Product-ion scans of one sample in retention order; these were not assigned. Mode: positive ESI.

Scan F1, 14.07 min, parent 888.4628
493.227 (100), 777.385 (74), 703.369 (42), 737.286 (30), 871.422 (14), 419.183 (10), 569.372 (8), 870.537 (3), 888.463 (3), 778.070 (3), 209.091 (2)

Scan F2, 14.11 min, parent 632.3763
541.258 (100), 615.362 (99), 559.243 (61), 597.354 (47), 259.106 (37), 503.171 (20), 572.374 (14), 393.148 (13), 614.309 (11), 219.024 (10), 447.125 (8), 485.206 (8), 409.143 (8), 337.104 (5), 541.900 (4), 341.155 (4), 323.129 (3), 571.405 (2)

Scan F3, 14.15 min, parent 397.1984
263.101 (100), 119.048 (32), 199.066 (18), 217.092 (13), 207.064 (12), 171.069 (6), 173.024 (6), 245.071 (5), 149.042 (5), 133.020 (5), 157.076 (5), 135.021 (5), 185.063 (4), 277.067 (3), 237.128 (2), 113.013 (2), 177.036 (2)

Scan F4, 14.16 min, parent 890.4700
779.409 (100), 494.238 (76), 495.242 (59), 705.386 (57), 493.222 (47), 873.483 (29), 739.355 (29), 778.357 (28), 738.537 (18), 855.425 (18), 872.474 (17), 704.394 (17), 420.178 (8), 570.331 (8), 421.262 (6), 737.563 (5), 419.258 (4), 571.359 (4), 703.413 (4), 803.461 (3), 844.260 (3), 804.557 (3), 785.432 (2), 569.350 (2), 846.458 (2), 209.052 (2), 817.387 (2), 854.457 (2)

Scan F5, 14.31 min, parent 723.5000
706.481 (100), 663.490 (26), 705.748 (10), 662.514 (4), 707.262 (3)

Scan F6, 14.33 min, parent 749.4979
706.480 (100), 705.479 (26), 291.186 (23), 335.209 (17), 661.476 (17), 623.362 (12), 353.171 (8), 731.387 (8), 309.153 (8), 177.038 (8), 397.209 (7), 617.412 (7), 441.253 (6), 529.373 (6), 485.328 (6), 265.130 (5), 175.025 (5), 221.084 (5), 299.143 (5), 317.230 (4), 573.446 (4), 643.440 (4), 219.070 (4), 247.173 (4), 235.096 (3), 425.305 (3), 255.106 (3), 732.373 (3), 423.326 (3), 279.119 (3), 379.282 (3), 662.469 (3), 343.180 (3), 555.392 (3), 513.450 (3), 469.314 (2)

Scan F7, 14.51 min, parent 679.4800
662.440 (100), 661.553 (35), 619.441 (13), 663.129 (4), 618.487 (3)

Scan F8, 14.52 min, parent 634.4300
617.417 (100), 574.426 (27), 616.612 (12), 573.460 (5), 618.148 (4)

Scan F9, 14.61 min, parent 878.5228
843.410 (100), 271.002 (92), 861.544 (28), 385.025 (28), 499.116 (16), 801.547 (11), 229.159 (11), 860.469 (11), 613.370 (10), 457.305 (6), 727.496 (5), 517.329 (5), 343.272 (5), 403.230 (5), 612.478 (5), 687.483 (4), 815.462 (4), 289.185 (4), 571.381 (4), 685.389 (3), 729.403 (3), 844.417 (3), 841.952 (3), 383.385 (3), 791.622 (2), 832.440 (2), 459.162 (2), 834.443 (2), 573.432 (2), 821.337 (2), 551.350 (2)

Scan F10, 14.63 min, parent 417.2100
119.025 (100), 120.029 (74), 297.053 (30), 399.214 (27), 361.121 (24), 121.031 (23), 296.074 (19), 347.178 (18), 157.024 (9), 279.067 (8), 126.988 (7), 371.333 (7), 335.152 (6), 132.992 (6), 278.062 (5), 295.068 (5), 381.202 (5), 389.280 (5), 132.056 (5), 133.962 (4), 400.138 (4), 127.985 (4), 400.951 (4), 270.221 (4), 373.289 (4), 91.060 (3), 281.071 (3), 249.001 (3), 398.292 (3), 319.187 (3), 280.151 (3), 129.054 (3), 357.189 (2), 288.267 (2), 261.059 (2), 164.953 (2)

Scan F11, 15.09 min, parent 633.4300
616.398 (100), 573.418 (56), 617.406 (55)

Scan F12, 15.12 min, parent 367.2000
297.092 (100), 331.210 (88), 349.230 (11), 339.150 (6), 311.133 (5), 348.254 (3)

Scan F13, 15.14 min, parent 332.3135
261.114 (100), 262.119 (36), 314.274 (21), 270.259 (18), 122.049 (11), 303.187 (8), 304.212 (4), 315.200 (3)

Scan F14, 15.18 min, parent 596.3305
184.009 (100), 184.802 (2), 579.336 (2)

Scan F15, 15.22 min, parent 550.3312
550.336 (100), 533.339 (17), 507.237 (6), 265.145 (4), 532.452 (4), 541.529 (2), 506.253 (1)

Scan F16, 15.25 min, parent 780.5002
763.518 (100), 720.521 (43), 291.188 (18), 235.078 (14), 335.228 (9), 279.063 (7), 637.351 (5), 719.503 (5), 247.166 (4), 323.122 (4), 762.629 (3), 745.410 (3), 317.196 (3), 191.026 (3), 299.140 (3), 367.220 (2)

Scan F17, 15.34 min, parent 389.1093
371.194 (100), 353.189 (57), 333.117 (49), 351.185 (38), 352.173 (23), 297.051 (22), 361.185 (18), 343.213 (17), 372.186 (17), 370.253 (17), 315.090 (13), 332.116 (10), 221.062 (10), 342.356 (9), 345.261 (9), 354.136 (8), 319.190 (8), 331.173 (7), 287.120 (7), 317.126 (6), 307.222 (6), 288.340 (6), 305.204 (6), 329.227 (6), 380.307 (5), 344.428 (5), 314.099 (5), 269.088 (5), 296.277 (5), 289.181 (5), 357.186 (4), 259.200 (4), 277.131 (4), 233.142 (4), 255.031 (4), 303.210 (3)

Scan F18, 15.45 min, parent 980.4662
493.263 (100), 777.401 (99), 795.370 (58), 511.215 (33), 963.523 (24), 962.516 (17), 227.037 (16), 945.478 (15), 936.430 (8), 737.442 (7), 944.622 (6), 457.222 (6), 325.149 (6), 895.402 (6), 661.283 (5), 589.341 (5), 577.563 (5), 778.291 (5), 622.318 (5), 551.414 (4), 494.032 (4), 796.416 (4), 743.576 (4), 397.271 (4), 739.629 (4), 877.526 (3), 856.504 (3), 917.574 (3), 805.075 (3), 927.509 (3), 889.376 (3), 861.330 (3), 549.484 (3), 928.951 (3), 899.659 (3), 609.439 (3)

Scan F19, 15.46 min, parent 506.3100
489.332 (100), 488.484 (16), 265.150 (9), 407.149 (8), 325.022 (3), 408.247 (3), 469.322 (3), 487.320 (2)

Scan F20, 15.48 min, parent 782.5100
765.533 (100), 764.516 (17), 747.420 (13), 691.345 (13), 722.514 (11), 291.207 (11), 292.212 (9), 235.042 (8), 635.290 (7), 782.511 (6), 336.271 (6), 279.114 (5), 293.289 (4), 236.082 (4), 709.325 (4), 335.302 (4), 639.407 (3), 723.580 (3), 337.278 (3), 237.056 (3), 721.553 (3), 280.102 (3), 247.219 (3), 191.046 (2), 638.525 (2), 248.215 (2)

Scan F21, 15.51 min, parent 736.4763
719.459 (100), 291.194 (22), 676.493 (18), 235.069 (15), 335.194 (11), 279.123 (7), 593.296 (6), 247.164 (4), 323.131 (4), 191.037 (3), 720.162 (3), 367.154 (3), 675.520 (3), 317.211 (3), 255.105 (2), 299.143 (2), 175.032 (2)

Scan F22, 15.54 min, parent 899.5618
748.548 (100), 808.549 (60), 572.426 (45), 528.397 (44), 660.474 (40), 616.444 (34), 484.357 (30), 764.539 (25), 792.574 (23), 296.167 (23), 765.491 (22), 340.194 (21), 440.319 (20), 720.521 (19), 704.515 (19), 515.327 (18), 471.296 (17), 384.253 (16), 882.560 (15), 428.270 (14), 751.455 (14), 472.303 (13), 516.332 (13), 676.471 (12), 559.400 (12), 779.501 (11), 632.448 (11), 354.205 (10), 836.520 (10), 604.385 (9), 310.203 (9), 427.307 (8), 486.362 (8), 603.523 (8), 588.438 (8), 292.148 (8)

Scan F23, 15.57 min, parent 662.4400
617.462 (100), 551.361 (42), 291.217 (21), 491.296 (19), 645.430 (17), 550.360 (15), 335.242 (14), 618.447 (8), 205.092 (6), 644.449 (4), 247.197 (4), 177.074 (4), 573.399 (4), 529.437 (3), 317.249 (3), 421.259 (3), 279.154 (3), 265.139 (3), 235.116 (3), 249.108 (3), 549.332 (2), 299.183 (2), 420.250 (2), 273.203 (2), 175.071 (2)

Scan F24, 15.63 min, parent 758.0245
339.962 (100), 740.704 (25), 739.460 (9), 723.481 (6), 184.083 (5), 697.449 (4), 741.630 (3), 603.451 (3), 722.724 (3), 721.504 (3), 501.399 (2), 583.313 (2), 503.195 (2), 482.326 (2), 540.834 (2)

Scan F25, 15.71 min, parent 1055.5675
554.294 (100), 502.299 (67), 413.274 (45), 361.260 (24)

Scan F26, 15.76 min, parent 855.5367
704.498 (100), 764.508 (60), 528.366 (52), 616.439 (42), 484.330 (38), 572.404 (33), 721.449 (25), 440.290 (25), 471.315 (25), 296.149 (23), 340.196 (22), 720.482 (21), 748.504 (21), 515.312 (20), 707.410 (19), 384.220 (18), 660.461 (17), 676.478 (16), 838.514 (16), 428.252 (16), 472.296 (14), 559.396 (14), 735.449 (13), 310.157 (12), 792.489 (12), 837.550 (12), 632.434 (11), 544.377 (11), 560.359 (10), 354.199 (10), 441.319 (9), 283.213 (9), 427.291 (9), 500.334 (9), 516.314 (9), 588.409 (9)

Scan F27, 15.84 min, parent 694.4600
103.038 (100), 104.042 (19), 292.234 (11), 291.231 (11), 247.205 (9), 133.085 (8), 248.207 (8), 105.043 (8), 147.064 (7), 121.064 (7), 293.237 (6), 165.090 (5), 147.080 (5), 249.211 (4), 166.093 (3), 148.082 (2), 148.067 (2), 177.111 (2)

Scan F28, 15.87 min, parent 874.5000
153.012 (100), 151.015 (32), 291.230 (30), 247.204 (29), 133.085 (9), 121.064 (8), 165.090 (7), 147.080 (6), 197.039 (6), 109.023 (6), 152.018 (6), 151.051 (4), 468.969 (4), 792.685 (4), 215.145 (4), 779.318 (4), 483.458 (3), 818.200 (3), 468.200 (3), 215.761 (3), 188.793 (3), 150.056 (3)

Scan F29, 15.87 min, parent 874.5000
857.488 (100), 291.144 (38), 285.110 (34), 335.199 (29), 689.609 (28), 329.071 (15), 731.260 (14), 856.586 (12), 299.210 (9), 839.348 (8), 292.211 (7), 283.059 (7), 317.340 (6), 247.169 (6), 255.134 (6), 197.009 (6), 241.027 (6), 373.119 (6), 235.082 (6), 289.256 (5), 336.232 (5), 505.200 (5), 284.095 (4), 461.247 (4), 417.236 (3), 293.259 (3), 279.191 (3), 343.204 (3), 387.274 (3), 273.220 (3), 191.085 (3), 323.231 (3), 804.964 (3), 319.254 (2), 379.414 (2), 405.237 (2)

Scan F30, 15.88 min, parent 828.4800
151.015 (100), 291.230 (26), 247.204 (23), 121.064 (8), 147.080 (7), 133.085 (7), 165.090 (6), 195.041 (6), 151.051 (4), 107.025 (3), 149.095 (3), 283.093 (2), 273.219 (2)

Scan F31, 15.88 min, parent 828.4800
811.479 (100), 291.171 (68), 283.031 (60), 335.199 (36), 685.307 (23), 327.050 (22), 247.153 (15), 194.958 (14), 239.002 (13), 810.502 (11), 317.177 (11), 371.101 (9), 299.140 (8), 629.528 (8), 235.079 (8), 828.490 (8), 415.140 (8), 812.448 (8), 273.156 (7), 279.103 (7), 255.110 (6), 343.150 (6), 459.113 (6), 289.177 (5), 453.962 (5), 503.278 (5), 643.622 (4), 175.042 (4), 211.044 (4), 209.052 (4), 219.049 (4), 323.141 (3), 379.261 (3), 193.126 (3), 191.065 (3), 423.346 (3)

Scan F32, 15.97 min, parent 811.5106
660.462 (100), 720.472 (57), 484.344 (56), 572.414 (43), 528.365 (40), 296.135 (37), 440.313 (29), 340.188 (27), 471.301 (24), 704.489 (23), 677.404 (23), 515.376 (22), 676.447 (20), 384.222 (19), 794.491 (19), 616.421 (18), 428.254 (17), 427.279 (16), 663.385 (15), 632.435 (15), 748.445 (15), 310.173 (15), 691.411 (14), 516.319 (14), 354.202 (12), 292.130 (11), 559.368 (11), 472.298 (11), 603.423 (11), 239.089 (11), 500.344 (11), 252.118 (11), 544.410 (10), 441.289 (10), 793.475 (10), 283.135 (10)

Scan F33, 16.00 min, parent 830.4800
813.462 (100), 291.182 (72), 812.447 (59), 285.040 (46), 335.209 (36), 283.106 (22), 292.159 (19), 247.143 (18), 687.294 (17), 329.066 (15), 336.266 (11), 241.008 (11), 284.026 (11), 299.154 (10), 235.053 (10), 196.977 (9), 814.432 (9), 317.167 (8), 327.053 (8), 238.995 (7), 686.371 (7), 255.173 (7), 279.130 (7), 417.206 (6), 373.127 (6), 195.022 (5), 273.212 (5), 461.233 (5), 191.052 (5), 289.246 (5), 248.194 (4), 293.270 (4), 505.230 (4), 209.030 (4), 343.219 (4), 175.046 (4)

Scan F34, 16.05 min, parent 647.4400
631.417 (100), 630.409 (59), 291.200 (36), 587.405 (34), 505.244 (25), 235.061 (23), 335.214 (20), 279.087 (10), 323.121 (6), 191.032 (6), 247.159 (6), 317.206 (5), 209.062 (5), 165.048 (4), 255.093 (4), 147.016 (3), 253.072 (3), 273.198 (3), 367.243 (3), 297.091 (2), 379.307 (2), 543.404 (2), 299.141 (2)

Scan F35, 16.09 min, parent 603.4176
133.085 (100), 305.245 (68), 261.220 (60), 121.064 (56), 165.090 (54), 147.080 (20), 209.115 (17), 177.111 (17), 149.095 (8), 163.111 (7), 95.085 (7), 93.069 (5), 403.233 (5), 135.080 (4), 191.107 (4), 315.175 (4), 135.117 (3), 121.101 (3), 109.100 (3), 306.757 (3), 303.256 (3), 349.272 (3), 359.206 (3), 99.988 (3), 137.038 (3), 427.190 (2), 221.151 (2), 127.896 (2), 331.947 (2), 230.928 (2)

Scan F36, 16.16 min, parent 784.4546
151.015 (100), 291.230 (27), 247.204 (21), 121.064 (9), 165.090 (8), 195.041 (7), 147.080 (6), 133.085 (5), 151.052 (4), 107.025 (3), 149.095 (3), 209.116 (3), 163.111 (3), 283.092 (2), 191.106 (2), 273.220 (2)

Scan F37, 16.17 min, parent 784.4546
767.420 (100), 291.163 (68), 283.016 (62), 335.184 (36), 641.282 (25), 327.024 (21), 247.145 (16), 238.960 (13), 194.965 (11), 317.178 (9), 371.069 (8), 415.100 (8), 235.046 (8), 299.100 (7), 255.089 (7), 279.066 (7), 273.140 (5), 289.173 (5), 459.124 (5), 379.165 (4), 343.127 (4), 175.048 (4), 323.104 (4), 766.407 (3), 423.239 (3), 211.089 (3), 503.185 (3), 209.041 (3), 191.006 (3), 511.306 (3), 219.027 (3), 297.100 (3), 467.218 (2), 193.043 (2), 217.070 (2), 768.389 (2)

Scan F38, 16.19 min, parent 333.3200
333.317 (100), 122.081 (59), 284.294 (52), 270.278 (26), 118.086 (18), 285.297 (16), 314.304 (10), 271.281 (6), 123.084 (4), 315.307 (3), 104.070 (2), 106.086 (2)

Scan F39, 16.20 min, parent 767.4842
133.085 (100), 291.230 (82), 616.439 (63), 117.090 (62), 528.386 (54), 90.018 (46), 247.204 (42), 131.070 (39), 310.220 (38), 440.335 (34), 219.136 (32), 161.116 (31), 484.362 (28), 103.075 (26), 177.111 (25), 296.206 (24), 147.101 (24), 175.096 (22), 266.195 (22), 161.095 (22), 175.111 (20), 354.247 (20), 205.121 (20), 147.080 (20), 263.163 (19), 249.147 (17), 290.222 (16), 317.245 (16), 261.183 (16), 334.249 (16), 193.122 (16), 116.083 (15), 273.220 (15), 340.231 (15), 252.179 (14), 279.158 (13)

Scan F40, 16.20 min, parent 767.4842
616.461 (100), 528.388 (56), 676.476 (53), 440.335 (48), 296.172 (45), 484.348 (45), 471.329 (36), 340.208 (34), 750.494 (30), 515.276 (26), 633.385 (25), 384.232 (24), 660.470 (24), 559.324 (22), 704.470 (21), 572.428 (20), 427.306 (20), 472.304 (18), 632.410 (18), 310.186 (17), 619.387 (16), 647.378 (16), 239.110 (15), 588.432 (15), 252.143 (14), 354.227 (14), 428.280 (13), 283.137 (13), 441.294 (13), 292.161 (11), 603.464 (11), 691.401 (10), 396.271 (10), 456.319 (10), 266.150 (10), 544.381 (9)

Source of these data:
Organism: Homo sapiens
Acquired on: LTQ Orbitrap Velos
Preparation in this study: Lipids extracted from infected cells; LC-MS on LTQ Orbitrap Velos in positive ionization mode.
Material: cells
Dose: MOI 5
Time: 12 h post-infection
Treatment: mock infection
Method: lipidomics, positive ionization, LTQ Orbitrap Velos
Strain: 2B4
Dataset: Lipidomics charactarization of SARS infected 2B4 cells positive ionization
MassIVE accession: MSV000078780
